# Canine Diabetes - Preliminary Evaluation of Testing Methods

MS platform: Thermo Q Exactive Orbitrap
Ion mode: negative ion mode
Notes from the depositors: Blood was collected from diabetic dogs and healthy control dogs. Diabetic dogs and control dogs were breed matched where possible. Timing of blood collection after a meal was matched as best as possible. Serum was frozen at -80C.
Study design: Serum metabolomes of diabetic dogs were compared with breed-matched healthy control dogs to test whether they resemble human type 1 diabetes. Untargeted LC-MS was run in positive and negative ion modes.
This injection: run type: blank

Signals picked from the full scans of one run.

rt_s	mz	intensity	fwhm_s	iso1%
900	202.0732	4.5e4	1	-
900	155.0364	4.2e4	3	-
900	812.5787	3.7e4	11	-
900	170.0471	3.5e4	1	-
900	161.9136	3.1e4	4	-
900	123.0198	2.8e4	1	-
900	115.0303	2.7e4	2	-
900	89.0142	2.7e4	2	-
900	168.0778	2.6e4	3	-
900	179.0571	2.6e4	2	-
900	223.0282	2.5e4	2	-
900	213.0894	2.6e4	2	-
900	204.9345	2.5e4	1	-
901	110.0440	3.1e4	3	-
901	112.9986	1.1e5	25	-
901	141.0206	2.8e4	3	-
901	141.0669	3.9e4	11	-
901	225.0890	3.9e4	1	-
902	146.0723	3.3e4	4	-
903	116.8950	1.5e5	19	-
904	179.0573	2.9e4	1	-
904	222.8471	2.4e4	3	-
904	250.1447	2.5e4	2	-
904	838.5674	3.6e4	1	-
905	299.2589	4.6e4	2	-
905	124.0277	3.4e4	4	-
905	297.2431	7.3e4	2	24
905	116.7976	2.9e4	2	-
905	271.2277	1.4e5	3	19
906	80.0249	4.6e4	4	-
906	885.5491	2.5e4	2	-
906	794.5352	2.6e4	5	-
906	90.0094	1.4e5	1	-
906	104.0251	1.2e5	1	-
906	155.0363	5.8e4	2	-
906	97.0406	4.9e4	1	-
906	196.0628	3.7e4	2	-
906	147.0311	2.8e4	2	-
906	132.0206	2.7e4	2	-
907	117.0602	7.2e4	2	-
907	189.0781	5.0e4	2	-
907	194.9735	4.1e4	4	-
907	871.5542	3.6e4	10	-
907	130.9364	2.7e4	3	-
907	116.7952	5.8e4	3	-
907	137.0354	4.2e4	2	-
908	776.5443	5.4e4	68	-
908	966.4765	2.4e4	1	-
908	269.2121	7.4e4	2	14
908	951.5209	3.0e4	3	-
908	82.0293	4.7e4	1	-
908	135.0310	4.5e4	3	-
908	160.0628	4.2e4	2	-
908	225.0893	3.4e4	3	-
908	109.0041	3.1e4	1	-
908	225.7959	2.9e4	1	-
909	80.0249	4.4e4	3	-
909	97.0405	4.0e4	3	-
909	110.0440	2.7e4	3	-
909	172.0628	8.2e4	3	-
909	125.0358	7.0e4	8	-
909	155.0363	5.9e4	2	-
909	146.0723	4.0e4	4	-
909	141.0207	3.9e4	2	-
909	161.0831	3.9e4	3	-
909	156.0566	3.6e4	2	-
909	210.0784	3.6e4	4	-
909	137.0354	3.2e4	1	-
909	170.0472	3.2e4	2	-
909	182.0471	3.1e4	2	-
909	135.0677	3.1e4	2	-
909	108.0566	2.8e4	1	-
909	112.0517	2.5e4	2	-
909	113.0354	4.4e4	15	-
909	150.0307	3.4e4	2	-
909	846.5623	2.6e4	3	-
909	102.9325	1.5e5	12	-
909	124.0276	3.6e4	2	-
910	880.6052	1.4e5	121	-
910	137.0468	3.0e4	3	-
910	839.6017	2.5e4	4	-
911	924.5066	1.5e5	89	-
911	117.0607	8.3e4	2	-
911	116.7981	4.7e4	2	-
911	857.6020	5.4e4	158	-
911	152.0465	3.8e4	1	-
911	146.0550	3.7e4	2	-
911	213.0894	3.0e4	7	-
911	117.0288	2.5e4	5	-
912	160.0515	4.6e4	3	-
912	778.5578	2.6e4	1	-
912	164.0659	2.5e4	5	-
912	264.1604	2.8e4	2	-
912	742.5395	2.4e4	3	-
912	102.9485	2.4e4	3	-
913	110.0440	3.0e4	2	-
913	161.9136	2.7e4	5	-
913	801.5480	3.5e4	22	-
913	510.1270	2.9e4	11	-
913	117.0602	5.6e4	1	-
913	806.5819	3.9e4	4	-
913	135.0201	2.9e4	9	-
913	119.0612	2.6e4	6	-
913	125.9290	2.6e4	3	-
913	297.2433	2.5e4	3	-
913	159.0675	1.6e5	2	-
913	186.0784	1.2e5	6	-
913	150.0671	1.0e5	7	-
913	134.0724	9.4e4	3	-
913	155.0363	8.3e4	1	-
913	198.0784	8.1e4	2	-
913	184.0628	8.0e4	2	-
913	119.0248	7.2e4	3	-
913	144.0566	7.1e4	6	-
913	162.0673	6.6e4	2	-
913	161.0832	6.3e4	3	-
913	202.0732	6.0e4	3	-
913	160.0627	5.9e4	2	-
913	194.9736	5.9e4	3	-
913	146.0723	5.7e4	5	-
913	177.0781	5.7e4	5	-
913	135.0677	5.7e4	1	-
913	187.0624	5.6e4	4	-
913	82.0406	5.5e4	10	-
913	173.0829	5.2e4	3	-
913	173.0467	5.1e4	3	-
913	133.0406	4.9e4	2	-
913	146.0360	4.8e4	2	-
913	188.0577	4.7e4	2	-
913	150.0308	4.6e4	5	-
913	214.0733	4.2e4	2	-
913	174.0783	3.3e4	3	-
913	200.0579	3.2e4	1	-
913	201.0781	3.2e4	2	-
913	191.0937	3.2e4	2	-
913	159.0310	3.1e4	3	-
913	178.0622	3.1e4	2	-
913	132.0395	3.1e4	6	-
913	89.0142	2.9e4	2	-
913	237.0893	2.8e4	4	-
913	203.0574	2.8e4	1	-
913	168.0777	2.8e4	3	-
913	81.0453	2.8e4	2	-
913	228.0890	2.6e4	2	-
913	106.0699	2.5e4	2	-
913	196.0724	2.5e4	4	-
913	128.0254	2.4e4	2	-
913	95.0249	7.0e4	7	-
913	82.0294	5.6e4	9	-
913	96.0564	2.9e4	7	-
913	108.0396	2.9e4	5	-
914	90.0093	1.6e5	1	-
914	116.9633	1.4e5	5	-
914	104.0252	1.1e5	5	-
914	97.0406	5.4e4	5	-
914	80.0249	5.4e4	2	-
914	196.0627	4.5e4	3	-
914	123.0199	3.9e4	2	-
914	204.0889	3.1e4	3	-
914	181.0519	2.7e4	2	-
914	212.0941	2.5e4	2	-
914	223.0737	2.5e4	2	-
914	116.9618	1.5e5	37	-
914	182.0472	3.3e4	3	-
915	121.0406	6.0e4	3	-
915	111.0198	4.8e4	8	-
915	183.0673	3.7e4	3	-
915	196.9718	2.9e4	5	-
915	108.0566	3.5e4	3	-
915	141.0206	4.9e4	1	-
915	147.0311	4.6e4	3	-
915	170.0472	3.7e4	4	-
915	118.0047	2.5e4	2	-
916	138.9707	3.1e4	1	-
916	121.9047	3.5e4	6	-
916	951.5227	3.1e4	3	75
917	102.9325	1.5e5	10	-
918	794.5358	3.2e4	5	-
918	793.5376	3.1e4	4	-
918	864.5801	2.8e4	2	-
918	193.9324	3.4e4	3	-
918	182.0473	3.1e4	2	-
918	838.5918	4.5e4	16	-
918	539.1296	3.1e4	3	-
918	90.0094	9.9e4	1	-
919	189.0781	6.8e4	2	-
919	121.0405	5.8e4	2	-
919	160.0517	5.3e4	2	-
919	169.0519	4.8e4	2	-
919	146.0551	4.5e4	2	-
919	210.0784	4.4e4	2	-
919	173.0466	4.0e4	2	-
919	214.0734	3.6e4	2	-
919	237.0894	3.1e4	1	-
919	299.2590	2.9e4	3	-
919	146.0473	2.7e4	1	-
919	117.0603	7.1e4	3	-
919	950.5178	4.2e4	44	-
920	116.7953	6.5e4	4	-
920	952.5226	2.5e4	3	-
